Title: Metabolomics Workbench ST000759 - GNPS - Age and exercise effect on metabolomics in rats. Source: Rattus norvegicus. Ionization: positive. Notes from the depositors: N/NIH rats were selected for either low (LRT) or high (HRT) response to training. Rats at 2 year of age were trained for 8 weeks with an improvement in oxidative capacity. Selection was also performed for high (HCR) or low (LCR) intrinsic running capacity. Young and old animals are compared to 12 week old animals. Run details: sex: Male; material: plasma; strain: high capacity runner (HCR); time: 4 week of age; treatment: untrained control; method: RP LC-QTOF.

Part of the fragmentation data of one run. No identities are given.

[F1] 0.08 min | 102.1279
[58.0663,2]
[60.0445,52]
[60.0814,29]
[102.1240,100]

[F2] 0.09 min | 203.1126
[60.0481,6]
[82.9984,90]
[101.0077,83]
[101.9524,4]
[111.0087,5]
[111.0444,3]
[118.0843,8]
[126.0549,4]
[128.9587,4]
[143.0155,9]
[143.0256,3]
[143.0556,100]
[151.0747,3]
[161.0931,3]
[168.1110,3]
[185.0556,11]
[185.1286,3]
[186.1170,15]
[188.1308,7]
[203.1128,47]

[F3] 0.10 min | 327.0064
[77.0383,3]
[80.9730,3]
[84.0862,2]
[88.1134,11]
[98.9851,100]
[100.1162,5]
[146.9176,6]
[150.0460,2]
[151.0586,2]
[152.0614,18]
[153.0698,15]
[155.0786,5]
[155.1165,3]
[168.0555,8]
[174.9922,58]
[204.9363,5]
[215.0249,22]
[226.1494,2]
[228.0991,12]
[229.1061,5]
[233.0337,3]
[240.1743,3]
[250.1087,4]
[250.9998,53]
[251.0509,12]
[282.2354,2]
[310.1392,7]
[310.1664,11]
[310.2433,3]
[327.0060,96]

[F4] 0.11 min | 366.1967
[88.1130,39]
[181.0670,3]
[201.0443,9]
[201.0559,3]
[223.1052,4]
[265.1231,3]
[278.2000,3]
[279.0915,100]
[282.1874,7]
[324.1824,5]
[349.2926,2]
[366.1967,30]

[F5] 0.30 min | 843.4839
[89.0566,38]
[133.0798,100]
[177.1035,64]
[221.1280,20]
[239.1375,18]
[283.1626,27]
[327.1869,35]
[371.2105,41]
[388.2357,16]
[415.2349,37]
[419.2093,14]
[432.2602,20]
[459.2600,33]
[476.2841,19]
[503.2822,24]
[520.3071,19]
[547.3059,17]
[564.3333,17]
[820.1144,17]
[820.4492,15]
[825.7874,73]
[826.1218,52]
[826.4203,18]
[830.4385,18]
[832.1046,19]
[834.6902,37]
[834.9306,75]
[835.1833,24]
[837.4591,29]
[837.7853,80]
[838.1129,26]
[838.9469,70]
[839.1931,74]
[839.4421,52]
[840.0563,15]
[840.2599,21]

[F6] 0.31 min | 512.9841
[87.0415,9]
[89.0572,45]
[111.0395,4]
[131.0649,5]
[133.0803,68]
[137.0540,4]
[151.0901,3]
[155.0631,6]
[175.0888,5]
[177.1042,36]
[195.1143,12]
[199.0874,4]
[221.1274,10]
[239.1387,16]
[243.1118,6]
[265.1520,5]
[283.1618,19]
[287.1364,7]
[309.1786,4]
[327.1866,18]
[331.1601,7]
[371.2110,20]
[375.1843,8]
[415.2346,25]
[419.2079,9]
[432.2635,4]
[459.2581,23]
[463.2327,6]
[476.2861,6]
[481.2621,4]
[495.9368,60]
[496.2707,11]
[501.6125,94]
[501.9464,26]
[503.2845,16]
[507.2878,100]

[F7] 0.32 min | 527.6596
[87.0451,9]
[89.0611,43]
[131.0700,5]
[133.0860,68]
[137.0594,4]
[151.0962,4]
[155.0703,7]
[175.0961,5]
[177.1118,36]
[195.1219,11]
[199.0954,4]
[221.1378,11]
[239.1485,16]
[243.1227,5]
[265.1634,7]
[283.1746,19]
[287.1488,7]
[309.1911,5]
[327.2003,19]
[331.1748,7]
[371.2261,21]
[375.2007,8]
[415.2509,24]
[419.2278,8]
[432.2801,4]
[459.2788,23]
[463.2509,7]
[476.3037,7]
[503.3042,17]
[507.2752,7]
[510.9652,9]
[516.3074,97]
[520.3275,9]
[521.9831,100]
[522.3169,26]
[527.6582,96]

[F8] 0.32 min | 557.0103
[87.0450,7]
[89.0611,36]
[131.0705,4]
[133.0858,62]
[155.0697,5]
[175.0959,5]
[177.1116,32]
[195.1225,7]
[221.1373,10]
[239.1483,13]
[243.1215,4]
[265.1631,6]
[283.1746,15]
[287.1479,6]
[309.1910,4]
[327.2006,18]
[331.1751,5]
[371.2256,20]
[375.1996,7]
[388.2538,4]
[415.2523,22]
[419.2260,7]
[459.2773,22]
[463.2554,6]
[476.3057,6]
[503.3051,16]
[507.2807,6]
[520.3307,7]
[539.9820,36]
[540.3175,8]
[545.6575,80]
[545.9918,22]
[547.3309,12]
[551.3331,100]
[551.6674,34]
[557.0083,96]

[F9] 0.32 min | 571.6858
[87.0450,9]
[89.0610,40]
[133.0859,70]
[155.0697,5]
[175.0957,5]
[177.1114,36]
[195.1218,8]
[221.1375,12]
[239.1480,13]
[265.1637,7]
[283.1745,18]
[287.1482,6]
[309.1891,5]
[327.2003,18]
[331.1731,6]
[371.2263,21]
[375.2000,7]
[415.2520,22]
[419.2246,8]
[432.2799,5]
[459.2769,21]
[463.2515,7]
[476.3058,8]
[503.3024,19]
[507.2770,6]
[520.3290,9]
[547.3308,14]
[551.3019,9]
[554.6579,32]
[554.9927,16]
[560.3332,75]
[560.6674,39]
[564.3575,7]
[566.0090,95]
[566.3427,59]
[571.6849,100]

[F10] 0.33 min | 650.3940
[87.0452,3]
[89.0609,14]
[133.0862,28]
[155.0692,3]
[175.0957,2]
[177.1118,16]
[195.1219,5]
[199.0964,3]
[221.1381,4]
[239.1477,8]
[243.1220,5]
[265.1623,2]
[283.1747,9]
[287.1478,6]
[327.2008,8]
[331.1743,7]
[371.2258,7]
[375.2008,7]
[415.2530,7]
[419.2267,6]
[459.2786,6]
[463.2519,5]
[503.3047,4]
[507.2784,3]
[520.3301,2]
[589.3407,3]
[611.3533,4]
[619.8657,2]
[631.3472,2]
[633.3663,63]
[641.8790,100]
[642.3788,4]
[648.3189,3]
[650.3916,97]

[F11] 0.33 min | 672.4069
[87.0451,3]
[89.0608,12]
[133.0858,27]
[155.0696,3]
[175.0955,2]
[177.1119,15]
[195.1216,5]
[199.0954,3]
[221.1383,4]
[239.1486,8]
[243.1217,4]
[265.1644,2]
[283.1743,9]
[287.1483,5]
[327.2005,8]
[331.1750,7]
[371.2265,7]
[375.1992,6]
[415.2525,7]
[419.2273,6]
[459.2772,6]
[463.2524,4]
[476.3027,2]
[503.3031,4]
[507.2780,4]
[520.3303,3]
[551.3021,2]
[611.3566,3]
[633.3668,4]
[641.8813,3]
[655.3791,55]
[655.8813,2]
[663.8925,99]
[664.3930,9]
[670.2607,3]
[672.4053,100]

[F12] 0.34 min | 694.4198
[87.0444,2]
[89.0607,8]
[133.0860,18]
[155.0692,2]
[177.1114,10]
[195.1213,2]
[199.0965,2]
[221.1385,3]
[239.1474,4]
[243.1217,2]
[265.1628,2]
[283.1746,5]
[287.1481,3]
[327.2003,6]
[331.1750,4]
[371.2257,5]
[375.2008,4]
[415.2512,4]
[419.2274,4]
[459.2790,4]
[463.2510,3]
[503.3019,3]
[507.2799,2]
[520.3281,2]
[547.3311,2]
[633.3677,2]
[655.3790,2]
[663.8918,2]
[677.3914,37]
[685.9050,78]
[686.4049,2]
[692.2079,3]
[694.4166,100]

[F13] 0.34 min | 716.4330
[89.0606,6]
[133.0854,11]
[177.1116,7]
[195.1225,1]
[221.1369,2]
[239.1470,3]
[283.1745,3]
[287.1479,2]
[327.2005,3]
[331.1731,2]
[371.2269,3]
[375.2007,3]
[415.2516,3]
[419.2238,3]
[459.2779,2]
[463.2525,2]
[503.3074,2]
[507.2808,1]
[551.3018,1]
[677.3927,2]
[699.4045,25]
[707.9183,67]
[708.4202,3]
[714.1421,2]
[716.4265,100]

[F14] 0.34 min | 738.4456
[89.0606,7]
[133.0857,16]
[177.1117,9]
[327.2009,5]
[371.2256,7]
[721.4161,36]
[729.9308,100]
[730.4343,7]
[736.0068,11]

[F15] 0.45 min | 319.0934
[94.9301,3]
[94.9398,1]
[120.9642,1]
[136.9401,12]
[138.9382,18]
[160.9019,1]
[176.8749,1]
[176.9254,1]
[176.9340,1]
[218.9416,4]
[220.9128,1]
[220.9405,10]
[221.0320,1]
[236.9150,5]
[237.0504,1]
[259.0692,1]
[274.9125,4]
[301.1411,1]
[319.0943,100]

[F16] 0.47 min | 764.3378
[350.1305,3]
[350.1754,3]
[350.2071,10]
[377.1431,3]
[378.1501,4]
[425.1364,38]
[426.1370,29]
[427.1476,4]
[437.1888,9]
[453.1587,18]
[453.1802,9]
[454.1701,17]
[455.1753,5]
[579.5145,2]
[660.0939,5]
[704.1223,4]
[712.2974,12]
[715.3475,100]
[728.1626,4]
[734.3259,48]
[755.9214,7]
[761.8735,4]
[761.9963,6]
[764.3354,60]

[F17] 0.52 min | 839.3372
[425.1349,49]
[453.1653,100]
[839.3375,11]

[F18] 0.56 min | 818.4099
[119.0853,11]
[135.0798,3]
[267.1209,2]
[281.1365,6]
[387.1788,29]
[404.2051,17]
[415.2102,100]
[432.2368,48]
[818.4085,29]

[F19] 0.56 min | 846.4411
[119.0853,15]
[135.0802,6]
[281.1378,13]
[295.1172,4]
[397.2004,4]
[415.2091,100]
[432.2355,49]
[846.4363,19]

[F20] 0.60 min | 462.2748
[119.0852,16]
[120.0883,10]
[121.0918,2]
[129.0514,1]
[135.0789,5]
[136.0825,3]
[137.0865,1]
[147.0637,2]
[281.1287,1]
[282.1390,2]
[283.1403,3]
[296.1221,1]
[297.1255,1]
[341.0177,1]
[399.2001,1]
[415.2121,2]
[416.2123,5]
[417.2144,36]
[445.1093,1]
[445.1880,2]
[445.2149,3]
[462.2730,100]

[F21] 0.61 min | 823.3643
[409.1594,18]
[437.1918,100]
[453.1657,4]
[823.3668,36]

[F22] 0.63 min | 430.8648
[69.0330,4]
[98.9847,5]
[105.0721,12]
[111.0433,3]
[119.0864,13]
[120.0885,2]
[129.0544,7]
[133.0637,100]
[135.0786,5]
[135.0881,3]
[151.0729,4]
[208.9529,2]
[269.1970,3]
[279.1231,27]
[297.1340,84]
[318.9357,5]
[371.0245,8]
[395.2934,14]
[396.1901,7]
[413.1971,33]
[414.2054,19]
[415.2154,15]

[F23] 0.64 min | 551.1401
[431.2438,5]
[453.1651,100]
[491.1299,3]
[491.2618,3]
[551.1367,15]

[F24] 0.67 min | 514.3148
[55.0578,1]
[83.0869,3]
[100.1133,32]
[119.0861,16]
[135.0806,3]
[281.1373,3]
[295.1180,1]
[415.2104,30]
[454.1621,2]
[512.6830,2]
[514.3143,100]

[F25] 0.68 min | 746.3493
[119.0858,12]
[135.0816,3]
[149.0593,2]
[281.1391,5]
[315.1211,2]
[331.0434,3]
[332.1462,3]
[415.2109,100]
[432.2374,48]
[453.1650,3]
[746.3447,8]

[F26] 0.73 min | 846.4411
[119.0858,11]
[135.0805,4]
[281.1385,9]
[295.1173,2]
[397.2009,3]
[415.2099,100]
[432.2367,33]
[846.4381,14]

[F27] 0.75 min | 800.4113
[119.0853,11]
[135.0802,3]
[281.1382,5]
[313.1202,10]
[369.1808,50]
[386.2090,25]
[415.2107,100]
[432.2370,27]
[800.4101,28]

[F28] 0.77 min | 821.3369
[407.1384,13]
[407.1805,8]
[437.1921,14]
[453.1663,100]
[821.3445,20]

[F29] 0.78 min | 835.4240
[287.1458,3]
[421.1633,3]
[421.2182,100]
[437.1922,26]
[835.4177,59]

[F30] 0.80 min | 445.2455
[59.0637,14]
[88.1200,1]
[98.9898,1]
[119.0897,3]
[120.0888,2]
[133.0605,1]
[185.1166,1]
[202.9459,1]
[283.1328,1]
[344.1305,2]
[360.9471,3]
[384.9736,1]
[385.0913,1]
[400.1955,3]
[409.2996,1]
[410.3352,1]
[427.3071,5]
[427.9068,1]
[428.2208,1]
[445.2441,100]

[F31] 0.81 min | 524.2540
[175.0139,2]
[331.1299,12]
[377.0888,5]
[387.1935,9]
[395.0986,20]
[433.1509,7]
[451.1622,100]
[507.2252,7]
[524.2579,33]

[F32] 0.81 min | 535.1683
[437.1913,12]
[453.1647,100]
[475.1502,23]
[535.1672,27]

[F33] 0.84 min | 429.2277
[59.0637,4]
[74.9988,2]
[83.0487,2]
[91.0558,2]
[98.9845,12]
[105.0707,2]
[119.0863,31]
[133.0640,3]
[133.0995,20]
[135.0784,5]
[149.1000,2]
[175.0143,3]
[208.9537,14]
[227.0439,1]
[257.0567,5]
[269.1877,1]
[309.1665,3]
[313.1215,41]
[318.9225,20]
[369.0031,3]
[369.1821,52]
[385.2185,2]
[412.2428,2]
[412.3159,1]
[420.7878,3]
[429.2296,100]

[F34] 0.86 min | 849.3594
[415.2097,4]
[416.2154,8]
[417.2176,9]
[418.2206,2]
[433.2358,3]
[434.2404,2]
[435.1560,100]
[435.2392,2]
[437.1913,18]
[453.1661,11]
[849.3604,18]

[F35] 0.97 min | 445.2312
[59.0640,65]
[60.0824,9]
[102.1274,50]
[103.1342,19]
[119.0869,40]
[120.0875,20]
[133.0620,10]
[133.0708,8]
[136.0835,7]
[175.0624,16]
[202.9492,6]
[202.9607,9]
[220.9671,15]
[220.9829,16]
[236.1494,16]
[265.1492,21]
[324.9352,3]
[325.1745,18]
[333.0907,16]
[333.1110,5]
[344.1347,41]
[385.1391,9]
[385.2153,14]
[400.1950,21]
[400.2094,12]
[400.2250,11]
[409.3187,30]
[428.2165,100]
[428.3778,9]

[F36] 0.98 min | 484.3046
[83.0884,1]
[88.0773,1]
[88.1133,31]
[89.0583,1]
[100.1121,8]
[133.0652,2]
[133.0874,2]
[177.1104,2]
[251.1285,3]
[263.1313,1]
[273.2394,1]
[327.1995,6]
[385.2007,2]
[397.2093,1]
[413.3363,1]
[424.1461,2]
[431.3510,2]
[449.3623,3]
[467.3560,8]
[484.3015,100]

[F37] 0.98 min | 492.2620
[59.0625,3]
[60.0837,1]
[88.1137,30]
[102.1295,2]
[104.1083,4]
[119.0871,3]
[125.0064,1]
[184.0726,14]
[199.1030,1]
[251.0406,4]
[251.0627,1]
[307.1104,6]
[311.2582,1]
[363.1700,10]
[363.1977,2]
[419.2346,9]
[421.2999,1]
[474.2842,1]
[474.3015,7]
[474.3466,1]
[475.2322,8]
[475.2662,1]
[475.2970,21]
[492.2638,100]

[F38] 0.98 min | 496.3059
[83.0885,1]
[100.1127,13]
[119.0843,2]
[125.0024,1]
[133.0840,1]
[135.0791,1]
[155.1015,1]
[177.1114,1]
[179.1809,1]
[184.0709,4]
[185.0778,2]
[186.0779,1]
[197.1875,5]
[263.1257,13]
[283.1687,3]
[312.2550,1]
[361.1013,1]
[376.2237,1]
[397.1990,11]
[414.2751,1]
[425.3449,1]
[436.1602,2]
[437.1938,1]
[438.1905,2]
[438.2849,3]
[443.3404,2]
[461.3356,1]
[461.3567,1]
[478.3219,2]
[478.3358,1]
[479.3471,3]
[479.3871,2]
[479.4709,1]
[494.7107,1]
[496.3020,100]

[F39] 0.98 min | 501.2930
[59.0615,7]
[87.0565,1]
[87.0970,1]
[88.1122,1]
[100.1067,1]
[102.1295,4]
[103.1320,1]
[119.0888,5]
[129.0572,1]
[132.1395,1]
[135.0777,1]
[145.0977,1]
[165.0750,1]
[272.2511,3]
[297.1297,2]
[337.1987,1]
[343.2202,2]
[347.0905,1]
[360.2630,3]
[380.9858,1]
[415.1938,3]
[415.2174,5]
[419.1694,4]
[419.1931,10]
[440.9765,1]
[441.1200,3]
[441.1433,3]
[441.3595,6]
[445.1544,8]
[466.3574,4]
[483.2660,1]
[501.2962,100]

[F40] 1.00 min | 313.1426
[65.0425,3]
[88.1126,2]
[91.0558,86]
[149.0239,100]
[205.0870,26]
[215.1441,2]
[239.0696,4]
[295.2219,3]
[313.1429,44]
